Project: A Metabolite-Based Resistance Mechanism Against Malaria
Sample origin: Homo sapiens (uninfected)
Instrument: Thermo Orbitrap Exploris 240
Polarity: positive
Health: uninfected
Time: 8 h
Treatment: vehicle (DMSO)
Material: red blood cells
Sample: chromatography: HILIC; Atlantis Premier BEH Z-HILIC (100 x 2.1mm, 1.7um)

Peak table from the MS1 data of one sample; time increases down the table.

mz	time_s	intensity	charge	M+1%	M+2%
195.1544	628	1.3e5	-	-	-
170.0922	628	6.9e4	-	-	-
114.0660	629	4.1e5	-	-	-
130.1588	630	4.0e5	-	-	-
499.1786	636	5.3e4	1	23	-
255.1007	638	3.3e5	1	10	5
323.1445	639	2.8e5	1	16	-
344.0907	639	7.7e4	-	-	-
230.1133	639	5.1e5	1	9	-
250.0473	640	6.3e4	-	-	-
72.0807	642	2.4e5	-	-	-
195.0796	643	3.9e5	1	7	6
113.1072	644	4.1e5	-	-	-
274.0920	646	4.5e5	1	11	-
194.1173	646	3.8e5	-	-	-
184.9853	646	3.5e5	-	-	-
375.2235	646	2.8e5	1	15	-
314.0844	646	1.2e5	1	12	-
157.1333	646	1.1e5	-	-	-
292.1025	646	1.1e5	-	-	-
118.0861	649	4.0e5	-	-	-
198.0847	651	2.5e5	1	8	-
214.0587	651	5.7e4	-	-	-
159.0762	652	2.8e5	1	7	-
287.0804	652	7.7e4	-	-	-
220.0666	652	6.6e4	-	-	-
348.0700	653	1.5e5	1	11	-
112.0868	655	3.1e5	1	7	-
203.1500	656	1.4e5	-	-	-
194.1173	657	4.4e5	-	-	-
118.0861	659	5.0e5	-	-	-
114.0660	659	3.7e5	-	-	-
374.3009	659	1.4e5	-	-	-
312.1162	659	1.1e5	1	15	-
361.0591	659	7.1e4	-	-	-
352.0306	659	7.0e4	-	-	-
218.1245	659	5.6e4	-	-	-
130.0497	660	5.3e5	1	6	-
84.0442	660	2.4e5	-	-	-
192.0241	660	2.3e5	-	-	-
